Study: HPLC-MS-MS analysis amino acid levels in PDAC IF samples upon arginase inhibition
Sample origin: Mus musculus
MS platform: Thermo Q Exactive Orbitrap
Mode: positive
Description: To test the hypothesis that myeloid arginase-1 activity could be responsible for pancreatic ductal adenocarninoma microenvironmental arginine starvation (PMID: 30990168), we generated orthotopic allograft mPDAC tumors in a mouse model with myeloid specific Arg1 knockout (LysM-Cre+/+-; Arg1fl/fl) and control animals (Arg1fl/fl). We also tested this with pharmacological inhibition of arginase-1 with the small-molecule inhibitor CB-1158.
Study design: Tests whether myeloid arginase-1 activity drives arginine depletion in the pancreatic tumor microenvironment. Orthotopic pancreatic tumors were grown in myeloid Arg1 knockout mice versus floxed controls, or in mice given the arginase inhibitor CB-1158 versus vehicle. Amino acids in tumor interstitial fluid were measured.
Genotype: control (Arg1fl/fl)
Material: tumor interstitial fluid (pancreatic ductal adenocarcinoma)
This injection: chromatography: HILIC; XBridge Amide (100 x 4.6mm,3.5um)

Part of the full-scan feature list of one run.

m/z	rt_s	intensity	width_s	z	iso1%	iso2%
155.107	226	7.0e4	14	-	-	-
131.081	226	5.9e4	16	-	-	-
304.211	226	5.9e4	10	-	-	-
211.133	226	5.7e4	7	-	-	-
316.321	228	7.3e5	8	1	22	-
420.201	228	6.3e5	8	1	26	-
266.152	228	5.8e5	10	1	10	-
485.356	228	3.5e5	11	2	54	-
463.342	228	3.5e5	10	2	43	-
441.130	228	3.1e5	7	-	-	-
403.175	228	2.8e5	8	-	-	-
316.211	228	2.7e5	8	-	-	-
319.226	228	1.7e5	8	-	-	-
252.136	228	1.6e5	8	-	-	-
283.117	228	1.4e5	8	-	-	-
449.326	228	1.3e5	11	2	52	-
471.338	228	1.3e5	7	-	-	-
200.996	228	1.2e5	13	-	-	-
236.162	228	1.1e5	6	-	-	-
254.248	228	1.1e5	7	-	-	-
247.144	228	1.0e5	7	-	-	-
269.175	228	8.0e4	11	-	-	-
369.274	228	7.3e4	7	-	-	-
412.290	228	5.9e4	7	-	-	-
261.110	228	5.0e4	7	-	-	-
303.232	229	3.2e5	7	-	-	-
166.086	229	2.1e5	13	-	-	-
200.164	229	1.6e5	10	-	-	-
381.180	229	8.9e4	6	-	-	-
151.086	229	7.8e4	9	-	-	-
493.352	229	6.8e4	7	-	-	-
288.289	231	8.5e5	9	1	15	-
172.133	231	4.5e5	13	1	10	-
390.071	231	1.1e5	9	-	-	-
135.063	231	9.6e4	9	-	-	-
211.096	231	9.5e4	10	-	-	-
397.153	231	7.0e4	6	-	-	-
431.266	231	5.8e4	6	-	-	-
384.295	231	5.8e4	6	-	-	-
325.237	232	1.1e5	9	1	25	-
240.232	232	9.4e4	7	-	-	-
146.060	232	5.0e4	21	-	-	-
420.286	232	4.9e4	5	-	-	-
238.120	232	3.2e4	13	-	-	-
243.183	234	8.2e4	10	-	-	-
180.102	234	5.5e4	15	-	-	-
442.301	234	4.9e4	13	-	-	-
216.196	237	1.0e5	18	-	-	-
100.039	237	4.3e4	15	-	-	-
486.327	237	3.8e4	15	-	-	-
494.342	237	3.4e4	10	-	-	-
90.091	238	3.6e5	13	-	-	-
184.073	238	1.7e5	12	-	-	-
279.232	238	1.4e5	16	1	19	-
125.000	238	6.3e4	12	-	-	-
186.149	238	4.2e4	16	-	-	-
283.154	238	3.9e4	15	-	-	-
290.160	238	3.0e4	12	-	-	-
229.143	240	8.9e4	23	-	-	-
146.117	240	8.6e4	16	-	-	-
443.308	240	5.9e4	12	2	44	-
402.394	240	5.2e4	9	-	-	-
255.065	240	3.8e4	12	-	-	-
277.216	240	3.6e4	13	-	-	-
328.321	240	3.2e4	13	-	-	-
264.180	241	1.1e5	19	-	-	-
487.334	241	6.8e4	10	2	56	-
398.761	241	4.7e4	7	-	-	-
421.295	241	4.4e4	13	-	-	-
434.779	241	3.9e4	9	-	-	-
113.096	241	3.7e4	15	-	-	-
465.823	241	3.6e4	9	-	-	-
324.202	241	3.6e4	12	-	-	-
118.086	243	8.5e5	7	-	-	-
326.378	243	5.6e5	7	1	23	-
330.336	243	5.4e5	9	1	21	-
419.170	243	3.5e5	12	1	23	-
122.097	243	2.6e5	53	1	9	-
436.196	243	2.3e5	13	-	-	-
212.201	243	1.8e5	10	1	14	-
401.159	243	9.4e4	10	1	27	-
283.117	243	9.2e4	10	-	-	-
251.185	243	7.9e4	12	-	-	-
384.259	243	3.8e4	9	-	-	-
223.108	243	3.7e4	7	-	-	-
471.307	243	3.5e4	7	-	-	-
494.404	243	3.4e4	9	-	-	-
219.113	243	3.3e4	10	-	-	-
466.174	244	3.6e5	10	-	-	-
457.125	244	9.3e4	9	-	-	-
357.122	244	4.6e4	6	-	-	-
493.240	244	3.4e4	6	-	-	-
220.941	244	3.1e4	7	-	-	-
316.321	246	3.4e5	9	1	17	-
263.200	246	2.5e5	11	1	16	-
259.176	246	5.0e4	6	-	-	-
298.347	247	8.7e5	9	1	21	-
313.321	247	4.2e5	9	1	19	-
286.310	247	2.0e5	10	-	-	-
351.193	247	1.9e5	7	1	29	-
368.424	247	1.6e5	7	1	27	-
285.110	247	1.4e5	12	-	-	-
108.081	247	1.0e5	13	-	-	-
201.123	247	1.0e5	10	-	-	-
414.287	247	1.0e5	9	-	-	-
317.091	247	9.6e4	6	-	-	-
269.136	247	8.9e4	12	-	-	-
303.133	247	6.9e4	6	-	-	-
345.131	247	6.2e4	13	-	-	-
170.129	247	5.3e4	10	-	-	-
441.151	247	5.2e4	9	-	-	-
233.078	247	5.0e4	7	-	-	-
319.107	247	4.8e4	6	-	-	-
330.264	248	3.0e5	7	-	-	-
401.228	248	2.3e5	7	-	-	-
458.313	248	1.8e5	9	-	-	-
394.259	248	1.8e5	7	-	-	-
299.139	248	1.7e5	8	-	-	-
334.310	248	1.6e5	6	-	-	-
91.053	248	1.5e5	6	-	-	-
436.301	248	1.3e5	10	2	42	-
415.188	248	1.2e5	7	-	-	-
480.326	248	1.1e5	7	2	57	-
295.227	248	1.0e5	11	-	-	-
398.290	248	1.0e5	14	-	-	-
284.116	248	9.6e4	4	-	-	-
488.342	248	9.3e4	9	-	-	-
320.207	248	9.2e4	10	-	-	-
401.193	248	8.7e4	9	-	-	-
354.263	248	7.5e4	14	-	-	-
340.259	248	7.1e4	6	-	-	-
422.347	248	6.7e4	7	-	-	-
285.123	248	6.4e4	6	-	-	-
325.216	248	6.4e4	10	-	-	-
472.311	248	6.2e4	10	-	-	-
359.219	248	4.5e4	9	-	-	-
429.292	250	2.7e5	6	-	-	-
469.196	250	2.6e5	7	1	34	-
312.362	250	2.2e5	8	-	-	-
407.279	250	2.0e5	6	-	-	-
383.685	250	1.9e5	6	-	-	-
451.305	250	1.7e5	8	-	-	-
473.318	250	1.7e5	7	-	-	-
453.223	250	1.3e5	7	-	-	-
84.057	250	1.3e5	21	-	-	-
240.180	250	1.0e5	7	-	-	-
212.164	251	7.7e5	7	1	13	-
96.802	251	4.7e5	7	-	-	-
456.404	251	4.1e5	6	-	-	-
299.161	251	4.0e5	7	-	-	-
300.289	251	3.8e5	7	-	-	-
369.383	251	3.8e5	6	-	-	-
474.326	251	3.3e5	6	-	-	-
101.095	251	3.2e5	4	-	-	-
246.152	251	2.6e5	7	-	-	-
243.099	251	2.3e5	7	-	-	-
242.284	251	2.3e5	7	-	-	-
89.059	251	2.3e5	6	-	-	-
495.256	251	2.2e5	7	-	-	-
246.206	251	2.1e5	23	-	-	-
228.159	251	2.0e5	10	-	-	-
184.073	251	2.0e5	7	-	-	-
430.301	251	1.8e5	8	-	-	-
451.229	251	1.7e5	7	-	-	-
250.159	251	1.7e5	6	-	-	-
210.149	251	1.6e5	7	-	-	-
343.188	251	1.6e5	9	-	-	-
328.233	251	1.5e5	10	-	-	-
318.279	251	1.5e5	7	-	-	-
422.284	251	1.3e5	6	-	-	-
248.185	251	1.2e5	9	-	-	-
346.310	251	1.1e5	6	-	-	-
386.275	251	1.1e5	9	-	-	-
106.291	251	1.1e5	9	-	-	-
319.226	251	1.0e5	13	-	-	-
223.154	251	1.0e5	7	-	-	-
97.053	251	9.9e4	7	-	-	-
444.299	251	9.7e4	7	-	-	-
131.081	251	9.4e4	16	-	-	-
387.483	251	9.4e4	7	-	-	-
448.266	251	9.4e4	7	-	-	-
125.000	251	8.2e4	9	-	-	-
489.293	251	7.8e4	6	-	-	-
305.136	251	7.7e4	18	-	-	-
475.269	251	6.2e4	21	-	-	-
282.279	251	6.0e4	13	-	-	-
296.235	251	5.3e4	9	-	-	-
328.247	251	4.9e4	6	-	-	-
111.315	251	4.8e4	7	-	-	-
482.323	252	8.6e5	7	1	20	-
424.341	252	8.4e5	7	1	31	-
466.328	252	7.4e5	7	1	20	-
398.326	252	7.0e5	7	1	24	-
329.316	252	6.6e5	9	1	20	-
464.336	252	4.7e5	7	1	22	-
370.295	252	4.2e5	7	1	17	-
464.313	252	4.2e5	9	1	25	20
494.324	252	4.1e5	9	1	39	-
454.292	252	4.0e5	7	1	18	-
353.232	252	3.6e5	9	-	-	-
